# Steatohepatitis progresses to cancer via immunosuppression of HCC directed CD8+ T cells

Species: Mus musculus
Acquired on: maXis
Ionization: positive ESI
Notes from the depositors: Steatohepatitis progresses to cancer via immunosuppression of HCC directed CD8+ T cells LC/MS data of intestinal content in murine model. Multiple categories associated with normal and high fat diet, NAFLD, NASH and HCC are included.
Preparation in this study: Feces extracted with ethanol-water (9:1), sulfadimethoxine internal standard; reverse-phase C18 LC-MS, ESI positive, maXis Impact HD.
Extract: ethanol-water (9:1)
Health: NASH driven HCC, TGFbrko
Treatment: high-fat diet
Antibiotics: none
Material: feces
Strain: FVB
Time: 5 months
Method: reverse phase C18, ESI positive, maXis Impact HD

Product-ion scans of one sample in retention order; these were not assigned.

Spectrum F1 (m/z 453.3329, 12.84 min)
453.3323   999
187.0364   591
205.0452   56
188.0412   38
450.3307   17
451.7508   14

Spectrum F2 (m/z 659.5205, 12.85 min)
659.5273   999
657.5033   704
656.4818   177
577.4678   108
617.4188   89
655.5238   78
576.4593   77
334.2318   72
279.2351   70
567.4803   68

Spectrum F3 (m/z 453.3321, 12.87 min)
453.3329   999
187.0352   466
188.0402   38
205.0434   11

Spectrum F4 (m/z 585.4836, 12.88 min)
585.4831   999
583.4384   499
582.4371   133
276.1691   131
569.4935   90
235.1314   83
388.2874   70
123.1154   64
189.0878   64
95.0911   58

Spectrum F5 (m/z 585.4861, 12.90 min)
585.4833   999
583.4612   257
583.4324   166
582.4482   74
235.1280   65
276.1656   47
119.0880   43
277.2929   36
183.1417   31
121.1032   30

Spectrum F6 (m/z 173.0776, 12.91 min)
173.0787   999
130.0622   299
106.0691   91
144.1010   77
130.0890   69
131.0863   69

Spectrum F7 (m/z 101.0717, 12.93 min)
101.0713   999
83.0498   37

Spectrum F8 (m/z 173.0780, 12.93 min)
173.0769   999
132.0984   114
102.0595   96
113.0357   88
169.9440   74
130.0577   70

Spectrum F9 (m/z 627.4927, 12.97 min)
625.4785   999
627.4926   821
611.5005   60
624.4626   30
625.5640   25
610.5023   23
625.9230   22
318.2187   21
275.1625   20
609.4654   20

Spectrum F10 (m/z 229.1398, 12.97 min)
229.1403   999
121.9715   83
211.1216   83
186.9807   79
119.9751   72
184.1168   68
160.9999   60
213.0979   49
128.9586   45
145.9524   45

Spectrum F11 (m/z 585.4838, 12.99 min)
585.4830   999
583.4322   199
583.4681   135
582.4182   34
569.4924   31
582.4758   29
235.1249   26
219.0943   23
547.5021   21
580.4788   20

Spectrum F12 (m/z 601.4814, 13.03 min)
601.4778   999
599.4587   279
598.4393   141
95.0872   59
587.4932   49
491.4046   45
153.1032   44
599.5143   43
125.0975   40
518.1208   40

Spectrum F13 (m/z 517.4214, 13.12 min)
517.4221   999
515.4063   127
515.3497   116
501.4606   90
514.4003   54
499.4496   49
83.0867   45
168.1316   40
255.2846   40
264.2368   40

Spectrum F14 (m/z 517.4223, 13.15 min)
517.4206   999
515.3490   382
515.4485   227
515.4114   180
95.0879   112
290.7707   90
499.4534   85
218.0816   72
514.4240   72
137.1304   70

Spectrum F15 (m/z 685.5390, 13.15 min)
683.5225   999
685.5369   987
682.4597   240
682.5079   216
682.5574   174
681.4368   74
246.1028   66
681.5103   64
682.1682   64
200.1188   60

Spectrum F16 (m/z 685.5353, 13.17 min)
683.5238   999
685.5350   731
682.5088   263
683.4542   151
682.4457   90
651.5043   60
251.2587   39
156.0388   38
406.3188   38
540.8600   37

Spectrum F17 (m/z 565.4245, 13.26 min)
565.4208   999
264.2679   511
330.2518   316
173.0938   291
544.5106   256
545.5002   230
265.2507   150
562.4877   131
405.3699   127
282.2798   119

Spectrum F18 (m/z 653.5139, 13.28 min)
653.5132   999
651.4953   362
637.5148   115
650.4828   88
358.2416   70
326.2643   59
346.2471   52
251.2332   49
237.1417   39
651.5632   39

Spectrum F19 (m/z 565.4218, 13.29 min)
565.4217   999
258.1577   190
330.2495   178
173.0932   133
264.2670   97
545.5074   61
544.5005   56
405.3688   47
547.5115   46
265.2525   45

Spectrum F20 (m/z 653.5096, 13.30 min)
653.5113   999
651.4920   238
650.4921   107
346.2488   73
637.5240   59
308.2474   52
280.2577   46
358.2326   46
181.1061   42
272.2620   40

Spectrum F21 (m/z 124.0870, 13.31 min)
124.0868   999
115.9599   12

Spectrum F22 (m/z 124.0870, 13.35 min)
124.0870   999
124.0358   129
123.0922   71
124.0664   42
123.0522   15

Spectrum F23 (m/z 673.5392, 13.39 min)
673.5399   999
671.5227   489
670.5115   213
670.4570   58
132.1026   44
163.1425   40
287.1642   39
263.1651   39
153.0702   29
133.1100   28

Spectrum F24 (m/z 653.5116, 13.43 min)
653.5106   999
651.4938   299
344.2270   60
650.4624   51
651.4380   50
346.2444   43
345.2463   41
308.2696   39
247.1693   34
587.4576   31

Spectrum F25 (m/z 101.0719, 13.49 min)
101.0721   999
100.0775   187
100.5108   62

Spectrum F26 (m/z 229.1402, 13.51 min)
229.1413   999
149.0694   134
171.1014   74
189.1139   74
129.9677   65
211.1286   62
212.1241   59
119.9793   51
142.9896   33

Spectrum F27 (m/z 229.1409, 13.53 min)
229.1390   999
211.1219   117
191.1014   76

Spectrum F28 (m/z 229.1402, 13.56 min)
229.1403   999
163.9640   151
181.9801   72
147.0914   64
150.0627   64
186.9788   57
141.9812   52

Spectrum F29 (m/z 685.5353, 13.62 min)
685.5379   999
683.5208   538
101.0692   61
664.6215   59
647.4511   53
682.5018   52
682.5286   52
610.4736   51
681.4664   41
631.4611   39

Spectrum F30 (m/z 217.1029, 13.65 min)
217.1021   999
202.1012   111

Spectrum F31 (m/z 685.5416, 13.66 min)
685.5378   999
683.5236   147
263.1633   65
101.0709   57
683.4495   54
445.3635   50
682.5424   47
199.1679   32
664.6161   30
347.2559   28

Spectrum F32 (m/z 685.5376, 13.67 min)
685.5353   999
683.5203   263
101.0715   101
682.4875   34
445.3650   31
545.4226   29
682.6384   29
653.5335   26
609.4976   25
683.4127   25

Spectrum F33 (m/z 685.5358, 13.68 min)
685.5353   999
683.5233   144
101.0701   44
263.1604   32
666.5637   29
645.4071   25
683.6271   19
683.3885   17
126.0275   16
654.6537   16

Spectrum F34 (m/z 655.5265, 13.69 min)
655.5284   999
653.5078   782
652.4946   146
346.2461   125
589.4583   63
349.2665   62
123.0418   60
348.2687   58
108.0881   31
330.2591   31

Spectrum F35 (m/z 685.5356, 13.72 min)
685.5385   999
683.5106   100
683.5362   97
101.0719   42
631.4709   32
445.3695   22
573.5012   19
324.2099   18
628.6101   18
545.4880   17

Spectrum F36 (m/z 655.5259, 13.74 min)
655.5272   999
653.5110   588
346.2421   60
652.4955   46
348.2602   37
589.4568   26
290.1841   24
347.2505   20
189.1219   19
166.0968   17

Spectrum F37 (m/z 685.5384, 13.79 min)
685.5379   999
683.5214   134
682.5400   76
631.4699   45
366.0890   34
301.2541   27
324.1991   27
485.3888   25
683.6493   25
682.4904   24

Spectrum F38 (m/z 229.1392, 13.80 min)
229.1404   999
159.0945   110
147.0882   70
184.8712   64
162.0438   58

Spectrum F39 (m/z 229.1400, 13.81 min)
229.1415   999
90.9778   62
161.0189   62
146.1162   53
149.0926   53
189.1106   51
186.9778   34

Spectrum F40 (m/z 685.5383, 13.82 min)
685.5399   999
683.5197   89
683.5889   36
682.5434   34
263.1597   30
631.4620   28
682.6476   26
101.0722   25
545.4212   20
249.1408   19

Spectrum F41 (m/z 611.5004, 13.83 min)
611.4987   999
609.4816   681
263.1623   70
608.4781   70
511.4105   47
370.2359   41
577.5326   41
268.1412   35
330.2583   33
609.3033   33

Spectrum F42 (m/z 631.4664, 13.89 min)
631.4651   999
629.5140   380
324.2031   165
628.5026   146
267.1355   54
629.1058   49
281.1481   46
325.2099   40
227.1013   39
561.4888   33

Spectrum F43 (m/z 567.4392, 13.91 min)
567.4379   999
258.1562   180
282.2846   153
264.2686   146
173.0943   132
546.5255   126
257.1494   84
191.1032   75
564.4540   66
565.4121   64

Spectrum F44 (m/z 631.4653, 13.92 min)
631.4690   999
629.5114   585
324.1998   241
628.4908   142
267.1305   99
563.4446   85
325.2048   80
613.5197   73
227.1008   60
213.0865   53

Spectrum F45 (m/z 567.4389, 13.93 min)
567.4384   999
264.2665   256
258.1568   203
565.4448   183
564.4406   175
173.0939   160
546.5273   107
282.2814   100
300.2872   83
265.2741   78

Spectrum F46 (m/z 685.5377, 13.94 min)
685.5400   999
683.5226   118
682.5407   37
682.4982   34
683.4354   32
682.6516   25
636.5068   19
650.4683   17
631.4619   16
681.5463   16

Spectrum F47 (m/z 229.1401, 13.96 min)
229.1382   999
184.8889   145
188.1230   96
150.0696   87
185.8898   77
142.9934   67
191.0974   67
186.9777   64
189.1111   64
211.0938   58

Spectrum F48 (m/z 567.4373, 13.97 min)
567.4341   999
264.2688   344
258.1568   237
173.0942   233
565.4603   190
332.2654   160
565.4208   160
529.4982   103
265.2655   96
259.1706   87

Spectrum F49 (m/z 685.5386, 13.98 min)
685.5385   999
683.5074   153
682.5491   83
324.1999   40
142.9438   35
263.1637   31
663.2661   23
683.3655   23
563.4489   22
629.4571   21

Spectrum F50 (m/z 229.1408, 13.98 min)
229.1392   999
119.9746   146
182.9723   94
148.0840   75
189.1126   75
184.8919   68
205.9914   68
129.9634   62
145.9523   55

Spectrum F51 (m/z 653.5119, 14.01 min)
653.5107   999
346.2442   33
589.4670   28
651.4943   23
276.1678   19
247.1658   18
289.1754   17
275.1618   14
222.1205   10
347.2460   10

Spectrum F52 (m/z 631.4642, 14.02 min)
631.4670   999
629.5131   608
629.4506   88
628.4957   79
267.1313   46
561.5124   43
613.5211   37
113.0594   36
560.5065   32
131.0874   30

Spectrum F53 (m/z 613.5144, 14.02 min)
613.5134   999
611.4998   944
610.4874   310
609.4756   58
595.5187   55
165.1298   44
149.1269   43
471.3787   39
264.2652   38
452.0316   38

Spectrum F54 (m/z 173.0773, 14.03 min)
173.0783   999
130.0640   153
131.0583   98
142.0723   74

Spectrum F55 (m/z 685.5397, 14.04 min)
685.5402   999
683.5065   97
682.5383   87
682.4841   53
223.1303   36
617.5152   32
631.4669   31
125.0756   30
619.4653   30
489.4246   26

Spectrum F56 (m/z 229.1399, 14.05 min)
229.1383   999
184.8926   255
161.0200   155
204.8913   100
162.9128   74
102.0938   72
163.9675   60
142.9818   57
211.1161   57

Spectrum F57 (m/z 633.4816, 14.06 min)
633.4828   999
631.4670   660
631.5269   415
630.5157   250
324.1946   86
307.2631   48
417.3672   44
218.9198   41
357.2731   41
587.4318   41

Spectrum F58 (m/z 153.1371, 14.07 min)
153.1372   999
95.0621   52

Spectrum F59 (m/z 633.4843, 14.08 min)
633.4813   999
631.5248   537
631.4680   478
630.5140   148
324.2059   49
267.1339   48
563.4601   38
631.3997   38
615.5342   37
565.4442   35

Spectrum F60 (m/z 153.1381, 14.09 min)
153.1366   999
111.0661   121
145.1846   47

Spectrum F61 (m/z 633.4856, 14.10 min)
633.4832   999
631.4672   540
631.5295   383
630.5116   246
325.2111   60
563.4394   43
217.1434   35
614.5219   35
613.5035   34
324.2018   32

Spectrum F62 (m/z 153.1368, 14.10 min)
153.1381   999
126.0673   85
95.0701   63
112.0876   51

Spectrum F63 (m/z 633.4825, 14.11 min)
633.4849   999
631.4667   531
631.5284   388
630.5079   109
562.5139   47
564.4445   43
324.2114   37
563.4213   35
618.5513   34
247.2432   30

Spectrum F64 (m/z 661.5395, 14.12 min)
661.5359   999
658.5443   319
659.5547   177
590.4570   83
659.4161   72
101.0714   70
263.1618   67
621.4203   65
264.1627   63
591.4888   54

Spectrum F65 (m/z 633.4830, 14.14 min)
633.4839   999
631.4674   326
631.5299   258
630.5098   143
629.5059   43
565.4573   30
267.1334   27
324.1964   25
566.4673   23
614.5147   22

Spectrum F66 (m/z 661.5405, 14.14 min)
661.5387   999
658.5434   284
659.5322   241
590.4631   64
657.5845   62
421.3733   61
657.5370   58
591.4821   42
438.2816   41
409.2528   36

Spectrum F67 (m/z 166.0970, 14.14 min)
166.0992   999
124.0857   266
148.0931   123
126.0869   99
93.9603   75
130.9576   75

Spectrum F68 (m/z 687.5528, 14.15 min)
687.5540   999
685.5376   949
633.4854   157
684.5390   109
447.3763   84
631.4827   72
487.4187   62
634.4991   55
263.1567   51
611.4979   48

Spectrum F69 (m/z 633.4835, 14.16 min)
633.4843   999
631.5220   295
631.4655   287
630.5192   136
565.4578   27
125.0989   26
226.9500   26
629.5099   22
255.1292   21
430.1480   21

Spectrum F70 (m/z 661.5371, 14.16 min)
661.5391   999
658.5378   247
659.5068   230
659.5431   216
591.4717   84
590.4631   73
657.5449   65
461.3960   50
659.6080   50
267.1725   44

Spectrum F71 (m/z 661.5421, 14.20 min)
661.5397   999
658.5452   449
659.5039   306
659.5568   189
657.5499   61
591.4630   57
101.0733   45
461.4027   42
505.3505   38
267.1343   35

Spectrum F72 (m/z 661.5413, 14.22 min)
661.5351   999
658.5460   446
659.4979   341
659.5521   177
591.4838   111
267.1285   70
352.2355   68
592.4786   56
590.4647   52
99.0833   51

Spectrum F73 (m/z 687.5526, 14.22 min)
687.5555   999
685.5354   190
223.1316   62
487.4149   47
633.5151   39
633.4800   34
101.0649   31
649.4370   30
263.1605   28
448.3833   26

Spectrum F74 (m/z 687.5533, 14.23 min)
687.5511   999
685.5410   368
633.4813   53
223.1295   48
685.4019   44
685.6376   33
565.4770   25
683.5662   23
199.0324   22
684.5461   21

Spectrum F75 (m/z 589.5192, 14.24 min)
587.4997   999
589.5182   824
263.1585   140
571.5089   98
101.0705   69
321.2883   69
391.3686   69
121.1023   65
572.5151   64
420.3757   61

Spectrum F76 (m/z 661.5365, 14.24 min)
661.5379   999
658.5471   437
659.5048   277
591.4764   75
592.4866   54
352.2414   46
658.4604   42
324.2038   31
324.8974   31
657.4867   30

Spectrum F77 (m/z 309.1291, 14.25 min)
309.1287   999
287.0876   135
229.0506   122
142.9024   117
268.2875   99
285.1329   99

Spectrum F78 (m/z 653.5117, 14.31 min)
653.5121   999
344.2323   71
651.5020   53
591.4933   50
275.1555   43
615.5403   43
592.4742   37
650.4496   36
639.5227   32
587.5031   31

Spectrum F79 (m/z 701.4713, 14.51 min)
633.4845   999
634.4884   437
701.4668   241
699.5481   86
635.4826   85
324.2104   74
241.1166   54
634.4301   52
634.3969   44
699.4484   42

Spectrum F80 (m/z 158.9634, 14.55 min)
90.9778   999
158.9634   141
132.0688   50

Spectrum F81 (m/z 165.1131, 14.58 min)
165.1111   999
148.0871   142
124.0929   134
120.9809   132
125.0817   111
125.0672   95
124.0740   92
123.0896   82
83.0619   63
120.0814   63

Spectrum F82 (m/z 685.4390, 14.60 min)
685.4370   999
683.5542   44
682.5469   22
513.7996   10
670.5316   10
584.6094   9
665.4519   9
646.7200   9
656.2924   9
681.5446   9

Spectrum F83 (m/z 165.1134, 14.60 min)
165.1114   999
124.0871   354
148.0859   138
83.0606   94
149.0869   60
149.1199   55
125.0868   53
150.0663   47
84.0647   45
105.0457   34

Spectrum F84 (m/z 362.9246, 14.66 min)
226.9486   999
158.9632   628
90.9776   173
227.9534   163
341.2359   141
285.1838   110
273.8784   107
232.2629   104
344.2358   94
187.0042   85

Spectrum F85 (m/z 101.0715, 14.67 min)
101.0714   999
98.0080   376
89.0024   178
97.0107   43
74.9403   41
79.9975   30

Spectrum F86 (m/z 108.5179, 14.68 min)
87.0063   999
88.0062   978
98.0152   768
97.0100   673
106.0165   589
101.0129   484
89.0085   389
91.9865   284
97.9471   231

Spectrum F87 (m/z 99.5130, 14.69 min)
97.0101   999
88.0050   310
98.0082   252
96.0102   45
92.9487   34
84.9622   29
89.0035   29
87.9352   22

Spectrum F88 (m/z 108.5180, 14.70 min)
87.0052   999
98.0135   860
97.0103   544
96.0094   455
77.9995   294
89.0029   104
86.0255   98
100.0124   98
88.0994   92
107.0174   92

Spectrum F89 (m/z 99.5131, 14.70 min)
97.0107   999
88.0051   356
98.0077   209
89.0039   84
96.0109   78
87.0038   51
93.0017   40

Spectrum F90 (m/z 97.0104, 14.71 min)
87.0046   999
85.0079   219
88.0023   182
94.0136   174
86.0089   159

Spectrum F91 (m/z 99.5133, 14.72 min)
97.0107   999
87.0054   705
96.0092   615
88.0053   419
98.0078   135
78.9999   114
89.0038   71
96.8792   38
78.0021   32
92.0063   26

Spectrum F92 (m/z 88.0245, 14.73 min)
78.0011   999
86.0109   435
86.0653   251
77.0032   214
85.0067   184
85.8664   165

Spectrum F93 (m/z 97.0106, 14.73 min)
87.0054   999
95.0148   114
97.0112   63
88.0242   57
77.0039   53
85.9996   50
90.9495   44
87.0569   23

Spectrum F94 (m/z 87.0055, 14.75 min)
87.0072   999
77.0037   438
75.0168   377
78.0038   330
84.0167   254
85.0089   246
82.9809   177

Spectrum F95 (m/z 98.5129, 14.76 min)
87.0056   999
96.0106   998
78.0009   110
86.0069   92
97.0098   78
95.0131   60
88.0080   40
90.9497   33
90.0102   21

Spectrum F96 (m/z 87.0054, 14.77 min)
87.0058   999
82.0000   567

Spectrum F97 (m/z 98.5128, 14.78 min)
87.0055   999
96.0103   934
78.0002   122
90.9484   67
86.0073   62
97.0056   45
95.0123   26
82.9987   25
90.0081   23
88.0047   22

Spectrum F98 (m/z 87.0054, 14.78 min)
87.0046   999
78.0023   336
80.0182   255

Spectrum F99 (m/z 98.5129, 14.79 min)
87.0054   999
96.0103   681
78.0007   71
90.9487   47
97.0102   44
95.0105   28
90.0102   24
88.0055   23

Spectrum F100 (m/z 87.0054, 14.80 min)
87.0061   999
75.0125   392
77.0036   330
85.0080   165
